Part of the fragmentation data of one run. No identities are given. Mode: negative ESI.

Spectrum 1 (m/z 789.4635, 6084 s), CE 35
(539.3871,100.0%); (538.7573,38.2%); (533.3080,34.4%); (227.0141,10.9%); (540.2614,9.6%)
(537.2878,9.0%); (532.1688,6.1%); (771.4222,5.0%); (557.3190,3.6%); (534.6026,3.3%)
(744.8755,3.2%)

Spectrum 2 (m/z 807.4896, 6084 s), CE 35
(761.4139,100.0%); (763.6634,78.0%); (788.7827,66.9%); (789.4395,61.1%); (787.1036,52.6%)
(747.6688,25.0%); (760.4053,22.1%); (764.8620,17.9%); (745.1288,16.1%); (732.6716,16.0%)
(634.8387,15.4%); (748.8439,15.4%); (644.5621,13.9%); (727.7878,13.8%); (691.7053,13.4%)
(718.6041,13.3%); (347.1443,12.6%); (617.7580,11.7%)

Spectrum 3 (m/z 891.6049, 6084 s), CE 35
(856.4201,100.0%); (874.3931,72.2%); (636.0920,61.4%); (635.2388,31.1%); (832.3906,23.6%)
(379.2128,21.6%); (396.9846,21.5%); (802.4863,18.2%); (256.2092,15.2%); (773.8094,14.8%)
(398.2921,14.6%); (848.6106,14.3%); (255.2710,13.8%); (606.3386,13.4%); (877.5820,13.3%)
(637.8408,13.1%); (415.2003,11.8%); (653.9933,11.7%)

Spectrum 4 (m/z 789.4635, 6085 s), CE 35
(539.3221,100.0%); (540.3386,69.9%); (533.2726,25.6%); (534.3750,24.4%); (227.0783,14.1%)
(771.8789,12.7%); (745.9755,7.7%); (727.8030,5.3%); (772.8172,5.3%); (535.2776,3.9%)
(731.5941,3.7%); (552.3843,3.6%); (541.3906,3.6%)

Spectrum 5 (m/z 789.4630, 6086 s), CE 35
(539.3217,100.0%); (533.2618,32.9%); (538.5240,14.2%); (537.4843,9.0%); (226.9671,8.5%)
(771.6541,4.3%); (532.1850,3.6%); (540.4462,3.6%); (557.3701,3.3%)

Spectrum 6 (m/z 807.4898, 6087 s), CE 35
(761.3962,100.0%); (789.5524,85.4%); (788.6807,80.7%); (746.5302,37.9%); (747.6808,26.0%)
(763.5760,25.8%); (748.8292,25.4%); (760.4301,23.8%); (749.6423,22.9%); (787.1401,17.5%)
(702.9752,16.3%); (762.8892,15.3%); (701.6535,15.2%); (517.5734,12.7%); (527.1227,12.5%)
(494.1512,11.7%); (485.0259,10.2%); (592.5455,10.0%)

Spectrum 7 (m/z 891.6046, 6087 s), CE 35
(856.5799,100.0%); (874.5285,59.5%); (635.0175,57.4%); (379.1768,48.9%); (635.8414,43.3%)
(397.0967,42.6%); (380.2299,41.8%); (654.5040,32.1%); (652.9824,29.7%); (818.6855,26.7%)
(636.5807,23.2%); (638.3884,23.1%); (876.5609,19.4%); (746.5970,19.3%); (830.8657,19.2%)
(871.9890,19.0%); (846.3045,17.2%); (832.8206,15.6%)

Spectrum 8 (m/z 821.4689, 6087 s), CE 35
(775.2194,100.0%); (802.8074,8.3%); (677.3441,7.7%); (803.8130,6.3%); (445.1927,3.8%)
(249.2508,3.5%); (277.2846,3.4%)

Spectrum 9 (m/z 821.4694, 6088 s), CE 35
(775.3575,100.0%); (774.7119,11.5%); (803.6709,8.5%); (677.3348,7.0%); (802.6555,4.3%)
(249.2565,3.3%); (445.1938,3.1%)

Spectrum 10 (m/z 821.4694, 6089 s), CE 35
(776.2799,100.0%); (803.6323,16.6%); (804.7374,13.8%); (786.5928,9.5%); (775.5551,7.6%)
(678.5753,6.6%); (785.2865,3.7%); (777.7709,3.6%); (677.9315,3.3%)

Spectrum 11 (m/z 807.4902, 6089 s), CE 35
(789.7079,100.0%); (790.5319,61.0%); (777.5950,18.8%); (762.0118,14.6%); (764.6863,14.4%)
(745.9468,11.2%); (749.6828,11.2%); (762.8317,10.7%); (746.9095,10.0%); (747.8243,9.4%)
(771.7969,9.2%); (633.8432,7.7%); (687.7123,7.4%); (477.8204,7.0%); (692.9536,6.3%)
(495.0386,5.7%); (679.9498,5.6%); (507.8304,5.3%)

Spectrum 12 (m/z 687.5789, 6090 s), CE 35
(642.7211,100.0%); (642.0139,17.8%); (670.8811,12.4%); (281.1087,8.0%); (671.7938,7.9%)
(644.8980,7.4%); (585.5535,5.2%); (643.9753,5.0%); (627.7990,4.1%); (652.3565,3.7%)
(425.3323,3.7%); (568.6882,3.1%)

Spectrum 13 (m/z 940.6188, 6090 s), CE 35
(924.0042,100.0%); (685.6448,93.6%); (686.6592,75.3%); (924.8773,45.9%); (684.9462,33.2%)
(923.3545,26.0%); (922.5602,24.2%); (683.9304,23.6%); (896.7023,9.7%); (687.7055,9.5%)
(701.6701,8.7%); (938.1189,7.6%); (626.5240,7.4%); (730.4326,6.7%); (756.1130,5.9%)
(713.7593,5.7%); (603.7039,5.3%); (688.6742,4.2%)

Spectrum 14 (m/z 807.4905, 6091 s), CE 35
(789.7069,100.0%); (790.4832,79.9%); (747.6791,34.2%); (762.3123,24.7%); (777.5596,19.1%)
(748.7474,16.2%); (703.7495,13.2%); (761.5858,13.0%); (764.7065,12.8%); (775.6617,12.5%)
(749.6624,11.4%); (763.7945,11.0%); (745.7803,10.5%); (709.7767,10.5%); (691.7441,10.3%)
(537.4708,9.0%); (718.6741,8.5%); (647.8848,8.1%)

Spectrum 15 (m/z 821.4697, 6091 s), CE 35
(776.3763,100.0%); (775.4257,18.3%); (803.6955,17.3%); (678.1393,12.6%); (445.4192,7.5%)
(761.7760,5.6%); (804.5283,5.4%); (786.5770,3.7%); (762.6631,3.2%)

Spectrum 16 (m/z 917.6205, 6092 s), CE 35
(589.6353,100.0%); (859.9247,93.0%); (899.9370,80.4%); (875.3677,73.3%); (831.8339,49.1%)
(772.3885,47.0%); (899.2883,36.2%); (770.4713,32.4%); (787.2991,30.2%); (699.5584,29.7%)
(773.7643,28.5%); (503.4460,27.5%); (873.7770,25.8%); (713.6887,25.8%); (797.5598,24.0%)
(745.3055,18.6%); (771.1564,18.6%); (801.5532,18.5%)

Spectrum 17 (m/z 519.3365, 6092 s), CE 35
(501.3793,100.0%); (503.4452,39.3%); (502.4788,36.4%); (475.3676,36.0%); (504.3353,14.6%)
(265.0343,13.3%); (476.3071,11.7%)

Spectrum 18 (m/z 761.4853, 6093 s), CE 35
(743.5723,100.0%); (715.4210,42.5%); (746.4642,41.7%); (275.2847,38.2%); (740.9503,36.4%)
(714.4385,32.2%); (249.2393,26.6%); (507.2787,25.3%); (745.6343,23.7%); (717.6228,22.9%)
(699.6950,21.9%); (701.7182,16.5%); (508.5381,14.6%); (744.2923,14.0%); (511.2888,12.1%)
(724.8708,11.3%); (673.7860,10.6%); (725.7175,9.3%)

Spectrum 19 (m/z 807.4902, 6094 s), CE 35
(791.5113,100.0%); (790.5341,57.7%); (777.5437,36.7%); (749.6906,28.2%); (607.8752,23.7%)
(704.6443,20.9%); (748.7913,18.2%); (719.5029,16.5%); (706.8545,16.5%); (764.7830,15.7%)
(731.7615,15.4%); (765.6187,15.3%); (741.5101,15.2%); (721.8057,15.2%); (778.5212,13.8%)
(747.2700,12.3%); (734.8257,11.0%); (425.4340,11.0%)

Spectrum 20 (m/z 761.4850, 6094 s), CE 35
(743.6975,100.0%); (275.3264,70.6%); (717.5042,60.6%); (511.2444,56.4%); (715.6726,49.7%)
(714.5059,45.4%); (293.3441,36.0%); (741.0375,36.0%); (746.6119,29.9%); (701.6653,24.9%)
(745.5307,24.8%); (249.1543,20.8%); (507.2602,19.8%); (744.5540,18.4%); (742.6242,16.7%)
(508.2844,16.1%); (699.5609,15.9%); (253.1513,15.4%)

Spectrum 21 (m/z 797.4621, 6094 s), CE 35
(751.4521,100.0%); (750.5054,98.2%); (249.2515,79.6%); (779.7233,61.4%); (733.0048,60.1%)
(293.2726,53.5%); (778.9174,37.8%); (511.2000,32.8%); (591.3879,32.4%); (635.6628,30.1%)
(595.6168,29.7%); (253.2127,27.7%); (484.8321,26.6%); (275.1949,26.2%); (577.5432,25.9%)
(620.8425,25.0%); (529.0805,21.7%); (525.3816,19.9%)

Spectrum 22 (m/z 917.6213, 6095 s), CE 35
(757.3331,100.0%); (899.5590,76.6%); (871.7490,71.9%); (873.6940,60.5%); (903.0059,52.8%)
(687.5910,48.4%); (581.8646,45.9%); (480.3627,34.4%); (881.4380,28.6%); (690.0767,24.8%)
(855.1347,22.0%); (903.6120,17.1%); (499.3589,15.5%); (775.8137,12.2%)

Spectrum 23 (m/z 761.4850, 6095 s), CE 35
(743.7934,100.0%); (744.7128,62.7%); (761.4837,53.8%); (742.9547,46.9%); (718.6909,29.4%)
(747.6275,29.3%); (746.7880,27.6%); (717.7374,22.4%); (700.8182,21.9%); (507.2506,19.6%)
(716.5999,18.1%); (699.9744,16.7%); (275.2826,13.4%); (508.3661,12.8%); (509.3184,12.5%)
(715.6229,11.9%); (243.0867,9.6%); (662.2170,9.3%)

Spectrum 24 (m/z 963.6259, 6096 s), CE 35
(945.8155,100.0%); (919.7395,63.5%); (901.7813,37.0%); (482.4857,34.6%); (935.8132,27.1%)
(341.1528,22.4%); (753.7962,19.2%); (861.9797,16.9%); (759.6400,14.1%); (649.2607,13.2%)
(380.9460,11.4%); (884.1089,11.4%); (917.5767,10.4%); (905.3674,8.7%); (947.9062,8.6%)
(281.2404,8.6%)

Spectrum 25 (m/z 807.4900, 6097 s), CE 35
(790.6574,100.0%); (777.4796,85.9%); (725.0705,54.1%); (791.5975,47.5%); (537.5288,38.8%)
(763.3098,33.4%); (735.2281,31.1%); (741.4031,30.7%); (747.6082,30.4%); (357.3901,28.8%)
(605.5591,28.1%); (713.5759,27.5%); (748.9157,27.5%); (528.2731,26.2%); (745.1451,25.5%)
(728.5938,22.7%); (751.8562,21.9%); (611.4100,21.8%)

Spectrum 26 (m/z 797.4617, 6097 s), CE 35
(249.2543,100.0%); (751.5397,84.5%); (750.5911,68.6%); (293.2892,51.0%); (778.2714,46.4%)
(761.0709,40.5%); (275.2041,39.7%); (779.9008,36.8%); (511.2028,33.8%); (733.0668,27.7%)
(485.1544,26.7%); (671.2170,18.6%); (253.2737,18.1%); (779.2748,17.8%); (349.3451,16.5%)
(690.5515,15.1%); (708.3204,14.6%); (736.6336,13.5%)

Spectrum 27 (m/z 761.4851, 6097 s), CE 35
(744.7148,100.0%); (743.7495,88.4%); (718.6314,42.3%); (742.9959,36.9%); (699.8699,34.9%)
(716.0140,34.0%); (507.3263,32.9%); (508.3516,28.3%); (717.7330,28.2%); (716.7109,27.3%)
(703.8322,21.8%); (512.1517,19.6%); (746.8448,19.6%); (510.8546,18.5%); (276.3222,16.2%)
(719.6686,15.9%); (249.2609,13.6%); (745.9288,13.3%)

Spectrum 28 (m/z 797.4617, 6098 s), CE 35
(738.6356,100.0%); (762.3943,43.7%); (293.1805,22.2%); (780.5524,20.4%); (507.3625,16.0%)
(639.5472,15.7%); (250.2988,15.6%); (737.8644,14.9%); (485.1924,14.8%); (779.6880,14.6%)
(535.6010,14.2%); (739.7708,12.7%); (512.2227,11.2%); (757.8414,11.0%); (623.3572,9.8%)
(528.3040,9.5%); (751.8668,8.9%); (567.4682,8.2%)

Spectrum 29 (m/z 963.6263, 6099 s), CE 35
(945.7679,100.0%); (947.7021,89.1%); (903.7078,74.8%); (919.8900,58.2%); (343.2626,43.5%)
(928.4305,36.3%); (859.6653,32.0%); (701.6132,30.5%); (731.9357,29.8%); (790.8336,26.7%)
(711.0071,26.6%); (943.9510,21.3%); (880.8521,19.6%); (750.7300,18.7%); (591.3826,18.6%)
(577.3127,17.7%); (901.7043,17.3%)

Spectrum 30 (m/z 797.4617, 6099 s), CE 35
(738.5258,100.0%); (780.6057,19.1%); (761.9778,18.6%); (752.1851,18.0%); (737.9029,13.5%)
(469.7633,10.1%); (293.2419,9.0%); (667.7990,9.0%); (694.0678,8.5%); (628.6081,7.3%)
(740.7230,6.9%); (779.4644,5.9%); (512.0226,5.8%); (648.6243,4.8%); (312.2818,4.6%)
(723.8342,4.2%); (714.3292,4.1%); (614.8688,4.0%)

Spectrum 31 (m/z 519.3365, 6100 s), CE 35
(501.3771,100.0%); (503.3648,44.5%); (475.3323,36.1%); (502.4016,35.2%); (504.3753,17.5%)
(265.0911,15.9%); (476.4058,11.7%)

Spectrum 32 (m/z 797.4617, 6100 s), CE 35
(293.3481,100.0%); (739.1407,98.0%); (741.4449,52.1%); (778.8408,45.0%); (735.0728,41.7%)
(738.2389,39.4%); (697.4857,38.5%); (751.3489,37.8%); (553.5108,36.1%); (781.6962,35.9%)
(623.1403,35.7%); (638.4831,34.9%); (780.6336,29.9%); (249.2996,28.6%); (795.4827,26.7%)
(440.8054,23.7%); (478.8109,22.0%); (593.4809,21.5%)

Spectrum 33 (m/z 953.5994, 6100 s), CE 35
(937.8462,100.0%); (699.7061,90.9%); (701.4532,5.8%); (653.2493,3.4%); (379.0509,3.2%)

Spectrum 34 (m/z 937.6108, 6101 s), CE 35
(683.5239,100.0%); (921.8240,80.6%); (699.6625,14.7%); (685.6956,8.5%); (684.7861,4.9%)
(935.7604,4.5%); (711.6791,3.3%)

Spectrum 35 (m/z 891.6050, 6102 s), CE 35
(635.1313,100.0%); (379.1091,66.5%); (397.2441,46.0%); (653.2656,35.7%); (847.7130,34.7%)
(872.8427,31.9%); (873.8488,29.3%); (875.6126,19.4%); (637.4327,15.2%); (745.5950,13.6%)
(876.5536,13.3%); (833.7198,12.7%); (831.8419,12.4%); (638.5928,11.3%); (780.8005,9.5%)
(647.6741,9.2%); (497.0380,9.0%); (857.6585,8.8%)

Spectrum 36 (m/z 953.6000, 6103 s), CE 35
(938.0005,100.0%); (699.7061,85.3%); (937.3894,10.1%); (699.0021,6.9%); (909.4645,6.2%)
(935.9104,4.7%); (894.0895,3.4%)

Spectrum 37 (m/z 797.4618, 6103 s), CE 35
(739.4960,100.0%); (738.5075,76.0%); (755.7308,47.9%); (737.9070,46.3%); (651.4913,42.8%)
(275.2525,33.8%); (455.3356,26.8%); (498.1315,24.2%); (753.5082,24.1%); (641.6511,20.6%)
(591.6446,20.4%); (293.2739,19.8%); (780.1964,19.6%); (767.5815,15.6%); (517.2527,14.9%)
(511.1961,14.8%); (782.5634,13.9%); (759.2051,13.8%)

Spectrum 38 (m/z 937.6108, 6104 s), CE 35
(683.5518,100.0%); (921.8124,88.3%); (685.6877,13.7%); (699.6556,12.8%); (711.5075,3.9%)
(667.5606,3.3%); (713.8962,3.2%); (935.3496,3.0%)

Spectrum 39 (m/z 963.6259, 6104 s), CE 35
(945.8953,100.0%); (918.3892,65.5%); (860.7101,47.8%); (949.7048,44.6%); (761.9545,34.2%)
(703.9101,32.1%); (885.0797,32.0%); (924.1773,25.3%); (946.7031,25.1%); (705.8137,23.2%)
(902.4128,22.9%); (817.7010,22.8%); (818.7558,21.5%); (916.5051,21.4%); (803.5242,16.8%)
(660.4391,16.5%); (904.0028,15.8%); (711.6069,15.3%)

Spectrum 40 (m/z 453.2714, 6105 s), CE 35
(407.3024,100.0%); (435.3062,48.9%); (395.4045,11.2%); (409.4352,10.4%); (393.4350,4.4%)
(408.4713,4.4%)

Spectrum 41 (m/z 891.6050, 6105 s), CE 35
(635.0735,100.0%); (379.1932,79.3%); (637.2780,68.3%); (845.4797,54.0%); (873.6406,51.8%)
(847.7286,47.5%); (397.2562,46.0%); (875.4198,37.6%); (745.6431,37.5%); (871.8774,31.7%)
(876.4784,31.3%); (255.2682,29.1%); (831.7938,26.0%); (855.8257,24.7%); (719.6763,23.6%)
(507.8331,22.2%); (805.8379,19.6%); (621.0663,19.5%)

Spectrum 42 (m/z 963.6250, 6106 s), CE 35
(903.9410,100.0%); (690.5999,91.8%); (918.1204,76.7%); (833.8812,65.6%); (521.3373,57.4%)
(946.6387,50.9%); (920.0023,49.2%); (891.0175,47.4%); (919.2700,44.4%); (546.2495,41.7%)
(706.6415,41.1%); (711.5319,39.8%); (579.5478,37.9%); (808.6470,37.2%); (896.8134,37.2%)
(678.6589,35.7%); (487.4795,35.1%); (773.6480,33.3%)

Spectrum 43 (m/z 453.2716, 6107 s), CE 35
(407.2862,100.0%); (435.3633,64.6%); (391.4673,51.7%); (409.4991,14.6%); (395.4421,10.9%)
(408.4095,7.3%); (393.4486,5.4%); (365.3824,3.5%)

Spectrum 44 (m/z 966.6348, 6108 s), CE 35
(950.8150,100.0%); (700.6345,56.9%); (949.9039,37.4%); (673.5539,35.5%); (472.4991,30.7%)
(880.6396,22.8%); (714.5620,20.7%); (885.9466,20.4%); (713.8287,18.7%); (763.7321,18.6%)
(712.5195,17.4%); (948.0835,15.6%); (711.3868,14.4%); (780.4913,13.7%); (920.3634,13.3%)
(524.1429,12.7%); (946.7983,12.3%); (820.7339,12.2%)

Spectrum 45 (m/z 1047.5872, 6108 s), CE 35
(786.0157,100.0%); (1029.3134,72.2%); (841.9568,59.7%); (973.8298,42.4%); (507.4723,31.8%)
(917.7114,31.5%); (777.6224,25.5%); (959.1475,25.4%); (940.8749,20.1%); (846.2836,14.9%)
(809.4890,13.5%); (413.3238,13.2%)

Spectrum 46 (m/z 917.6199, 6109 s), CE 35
(874.0574,100.0%); (900.6677,86.1%); (875.1411,36.4%); (355.2570,32.2%); (890.8680,25.0%)
(622.2820,24.0%); (838.6299,22.5%); (856.9453,19.7%); (636.4576,17.9%); (843.0055,17.2%)
(860.1572,17.1%); (851.7099,13.4%); (591.6198,12.3%); (846.9898,11.6%); (904.0512,10.5%)
(482.8903,9.8%); (830.8447,9.5%); (901.7885,9.5%)

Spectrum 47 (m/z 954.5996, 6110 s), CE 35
(937.7868,100.0%); (699.5574,84.5%); (938.8426,40.8%); (700.6119,29.6%)

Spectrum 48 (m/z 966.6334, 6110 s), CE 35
(820.5244,100.0%); (713.1750,99.3%); (578.9775,75.2%); (907.0477,65.6%); (920.8807,59.0%)
(711.4904,42.4%); (683.4230,34.1%); (655.7674,33.4%); (827.4854,33.3%); (892.9613,31.3%)
(865.5400,30.3%); (707.3420,27.2%); (699.8508,26.1%); (798.4973,24.4%); (428.3680,23.9%)
(950.5203,23.9%); (715.7947,20.9%); (834.9655,18.0%)

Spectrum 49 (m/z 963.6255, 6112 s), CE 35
(819.2743,100.0%); (947.8110,30.4%); (949.8677,24.4%); (779.8270,19.2%); (445.3401,18.6%)
(649.6320,18.6%); (837.2073,17.1%); (539.6333,13.5%); (653.5390,13.2%); (529.1710,12.7%)
(783.3884,12.4%); (683.9454,11.9%); (676.5364,11.8%); (681.7032,11.4%); (362.8003,11.1%)
(905.3752,10.6%); (699.8444,10.4%); (805.7557,10.0%)

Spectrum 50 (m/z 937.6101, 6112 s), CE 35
(683.6595,100.0%); (922.8855,96.7%); (921.8146,84.0%); (684.5380,78.9%); (685.5138,25.8%)
(686.6674,18.4%); (700.7299,16.8%); (923.8090,12.3%); (699.6289,11.0%); (920.4590,7.3%)
(626.6552,5.3%); (935.8585,5.0%); (687.8325,5.0%); (625.5292,4.4%); (726.6232,3.5%)
(712.6871,3.4%); (711.5737,3.3%); (740.9417,3.0%)

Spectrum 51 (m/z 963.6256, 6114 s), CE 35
(949.8256,100.0%); (947.3937,55.9%); (819.4258,51.5%); (889.7999,38.4%); (766.3032,28.7%)
(711.7161,28.3%); (946.2994,27.7%); (920.6091,25.5%); (709.4128,23.8%); (699.5432,23.6%)
(621.5653,22.2%); (763.4594,22.1%); (801.8102,21.4%); (748.5770,20.5%); (910.2741,20.5%)
(705.6343,19.9%); (842.8332,19.2%); (878.4612,18.3%)

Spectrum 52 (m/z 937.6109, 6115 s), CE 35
(683.6051,100.0%); (684.6308,80.9%); (922.8776,77.9%); (921.8645,55.2%); (685.5640,22.5%)
(686.7407,13.8%); (700.5778,11.4%); (923.8845,9.8%); (699.6061,6.9%); (920.6038,5.6%)
(713.5180,3.5%)

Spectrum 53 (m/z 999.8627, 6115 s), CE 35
(982.3541,100.0%); (981.4849,81.3%); (967.4418,11.8%); (969.7915,10.2%); (983.1459,9.2%)
(872.9957,7.4%); (955.9047,5.9%); (581.8271,5.6%); (939.7838,5.4%); (938.1370,3.0%)

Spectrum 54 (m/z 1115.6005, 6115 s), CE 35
(784.8253,100.0%); (452.9914,90.0%); (1055.7562,70.0%); (1099.9683,67.5%); (431.4061,60.3%)
(574.6963,56.7%); (926.7869,52.8%); (1071.4785,50.2%); (1011.8947,43.3%); (445.1479,43.0%)
(674.5468,38.0%); (744.4749,33.2%); (998.7604,28.3%); (786.4178,23.7%); (1095.3647,23.4%)
(651.3629,23.4%)

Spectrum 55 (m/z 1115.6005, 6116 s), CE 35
(1098.8425,100.0%); (831.3735,69.1%); (786.5381,64.2%); (1080.3645,63.4%); (873.4635,58.1%)
(1099.6036,41.0%); (364.1741,34.9%); (1097.8970,34.3%); (791.6417,33.7%); (827.7988,28.3%)
(970.5636,27.5%); (807.7371,22.8%); (891.8574,21.2%)

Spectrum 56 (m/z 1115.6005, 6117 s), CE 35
(1041.8253,100.0%); (534.4492,73.4%); (1096.5717,71.4%); (1097.7444,71.1%); (1099.0748,66.3%)
(997.3994,59.5%); (950.9169,58.8%); (409.1671,51.4%); (1070.8546,38.9%); (966.8912,37.4%)
(944.9559,34.9%); (829.8944,30.2%); (576.3832,27.8%); (1101.8088,26.8%); (1029.6687,25.7%)
(1052.8823,25.4%); (821.4562,25.4%); (1050.7058,22.9%)

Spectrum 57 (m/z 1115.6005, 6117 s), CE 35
(786.5922,100.0%); (1081.9554,54.8%); (1014.1602,43.7%); (1028.1921,41.7%); (1097.9188,40.7%)
(930.2677,36.7%); (741.8281,34.0%); (873.4166,29.1%); (1095.7078,28.1%); (881.3793,26.4%)
(537.5203,25.6%); (1026.0603,20.3%); (785.6598,19.4%); (567.6315,19.3%); (1073.2158,18.1%)
(943.7815,16.9%); (877.7788,16.8%); (670.3152,16.8%)

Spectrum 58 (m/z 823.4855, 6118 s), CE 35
(777.3543,100.0%); (289.2089,84.5%); (787.5513,33.5%); (251.1625,33.0%); (804.6403,31.8%)
(759.4456,30.5%); (525.1249,28.4%); (805.6500,28.2%); (307.2827,25.0%); (786.4764,15.2%)
(762.7127,14.7%); (782.9315,13.1%); (699.3498,13.0%); (507.2216,12.6%); (253.2584,10.0%)
(761.8777,9.8%); (281.1601,8.9%); (760.7020,7.5%)

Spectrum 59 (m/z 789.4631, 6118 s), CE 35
(539.2700,100.0%); (533.3151,34.6%); (540.2115,7.8%); (771.4131,7.6%); (537.3039,7.5%)
(227.1003,6.9%); (745.8587,5.9%); (743.0671,3.7%)

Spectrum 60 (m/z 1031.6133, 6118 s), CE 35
(1014.1172,100.0%); (1013.1377,88.0%); (943.6464,51.4%); (1015.9482,33.7%); (972.3552,31.9%)
(1002.1843,26.5%); (595.6227,24.9%); (917.8785,18.6%); (880.9994,15.9%); (699.7167,15.8%)
(867.7983,14.5%); (381.4125,14.4%); (994.6307,11.7%); (332.0564,10.3%)

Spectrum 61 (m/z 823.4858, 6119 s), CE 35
(777.4949,100.0%); (289.2971,79.1%); (776.8569,56.5%); (251.2292,49.2%); (759.2646,46.2%)
(805.7689,28.8%); (787.4451,26.0%); (804.7938,25.6%); (307.2995,25.3%); (525.2353,23.1%)
(779.2057,22.3%); (487.0367,18.5%); (507.3237,16.5%); (763.8883,15.4%); (762.7956,12.9%)
(734.5492,8.8%); (654.0130,7.6%); (677.5402,7.4%)

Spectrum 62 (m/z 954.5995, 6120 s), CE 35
(699.6110,100.0%); (938.8546,68.5%); (937.7939,64.6%); (700.7350,32.9%)

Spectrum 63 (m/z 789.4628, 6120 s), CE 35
(539.3034,100.0%); (533.2648,34.0%); (538.5436,18.0%); (537.2661,8.7%); (227.0555,8.6%)
(771.6901,7.7%); (540.3070,7.4%); (532.2300,3.7%); (745.6288,3.5%); (534.4337,3.5%)

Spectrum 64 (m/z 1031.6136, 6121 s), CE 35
(799.6510,100.0%); (1010.7816,79.1%); (859.4828,59.8%); (761.6076,57.7%); (957.2250,48.3%)
(928.1013,46.3%); (631.9521,43.4%); (903.3263,41.6%); (792.1700,40.2%); (381.1328,37.2%)
(971.1440,35.7%); (830.1372,34.0%); (480.9861,32.0%); (990.6139,31.9%); (627.4442,27.9%)
(973.0477,23.7%); (1014.3842,23.7%)

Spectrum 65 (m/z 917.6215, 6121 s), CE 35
(900.2746,100.0%); (874.7797,24.3%); (644.4286,21.6%); (715.0359,15.6%); (746.5150,12.2%)
(522.9247,10.1%); (766.4562,10.1%); (432.2986,9.7%); (636.4165,9.4%); (861.0937,9.3%)
(791.6675,9.3%); (899.0493,7.9%); (592.6455,7.5%); (903.9998,6.7%); (843.9495,6.5%)
(643.1945,6.2%); (728.2452,6.2%); (845.5773,6.2%)

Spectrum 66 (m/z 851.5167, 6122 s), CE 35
(549.5160,100.0%); (808.6818,96.6%); (793.8571,84.6%); (540.6823,69.0%); (835.7872,65.8%)
(835.0988,64.2%); (751.2856,56.6%); (609.4587,52.8%); (564.2177,46.6%); (834.4265,46.3%)
(637.0167,41.1%); (557.5679,39.8%); (735.5732,38.6%); (592.0739,37.2%); (313.1479,36.8%)
(833.4183,36.7%); (465.5079,33.0%); (807.3131,32.4%)

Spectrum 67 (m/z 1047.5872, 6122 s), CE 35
(889.5590,100.0%); (1015.5232,96.5%); (1028.0649,91.5%); (817.0352,80.8%); (1027.1036,77.4%)
(1030.9263,77.4%); (721.8472,77.0%); (946.2672,72.5%); (984.4054,66.4%); (886.1494,60.0%)
(883.5222,59.0%); (1004.5490,56.6%); (971.6613,50.0%); (678.6094,46.5%); (587.6277,46.4%)
(779.2753,43.1%); (411.2604,36.3%); (1030.1206,36.2%)

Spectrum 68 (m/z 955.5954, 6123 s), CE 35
(938.8718,100.0%); (700.5559,62.8%); (939.7969,24.4%); (701.7123,22.1%); (699.5067,19.7%)
(940.4148,4.2%)

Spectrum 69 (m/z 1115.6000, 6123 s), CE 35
(786.7281,100.0%); (1099.5784,37.9%); (1098.3870,28.2%); (787.7075,27.5%); (969.3658,26.0%)
(971.8545,17.0%); (521.6010,15.6%); (786.0439,14.1%); (532.7719,13.9%); (368.9914,13.3%)
(1012.9419,11.2%); (523.4261,10.5%); (1070.5258,9.1%); (856.2793,8.3%); (790.8429,7.6%)
(799.3279,7.6%)

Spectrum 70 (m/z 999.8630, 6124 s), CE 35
(983.5375,100.0%); (984.9899,63.9%); (984.2352,42.9%); (615.2739,36.9%); (856.3960,34.5%)
(758.3185,25.4%); (729.3070,21.3%); (887.7969,20.6%); (891.6202,18.4%); (997.7635,15.5%)
(381.8079,15.5%); (802.0688,14.3%); (957.8871,13.9%); (671.5905,12.5%)

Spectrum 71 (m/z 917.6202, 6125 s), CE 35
(898.4097,100.0%); (771.8680,51.1%); (899.5295,44.7%); (523.8000,39.9%); (873.7866,39.5%)
(902.4957,33.1%); (839.7245,31.9%); (815.5927,27.8%); (881.7817,27.5%); (533.7402,25.8%)
(379.3459,23.9%); (832.6888,21.8%); (855.7985,21.2%); (703.8363,19.4%); (851.7737,18.1%)
(785.6198,17.5%); (813.7156,16.2%); (770.4929,14.7%)

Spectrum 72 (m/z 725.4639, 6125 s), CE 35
(579.5359,100.0%); (707.5242,28.9%); (706.5895,26.0%); (431.2905,18.3%); (561.6068,9.9%)
(413.1477,7.7%); (704.7336,7.3%); (640.9379,6.9%); (664.6661,6.2%); (592.9788,5.3%)
(681.8375,5.2%); (621.8380,4.7%); (679.1031,4.4%); (554.7845,3.7%); (688.5583,3.7%)
(666.6509,3.6%); (613.1328,3.5%); (695.6670,3.5%)

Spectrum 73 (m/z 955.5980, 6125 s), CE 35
(938.8550,100.0%); (700.6532,87.4%); (939.9456,31.4%); (701.6476,19.1%); (699.5612,15.4%)

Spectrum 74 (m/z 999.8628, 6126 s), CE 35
(983.9026,100.0%); (983.1302,34.2%); (984.8037,20.2%); (730.9487,11.9%); (997.7927,7.7%)
(818.1331,7.5%); (763.1966,7.1%); (921.6511,7.0%); (856.3297,6.4%); (958.0527,5.9%)
(723.4299,4.9%); (747.3755,4.6%); (689.5966,4.4%); (986.3877,3.8%); (669.8944,3.5%)
(444.2349,3.3%); (681.7983,3.3%); (964.9860,3.0%)

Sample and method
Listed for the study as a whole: Petroselinum crispum, blank sample
Mass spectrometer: LTQ-FT (Thermo Fisher Scientific)
Run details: tissue: shoot; organism: Petroselinum crispum; treatment: greenhouse grown, 34S labeled; cultivar: Paramount
Study: LC-MS analysis of parsley
Accession: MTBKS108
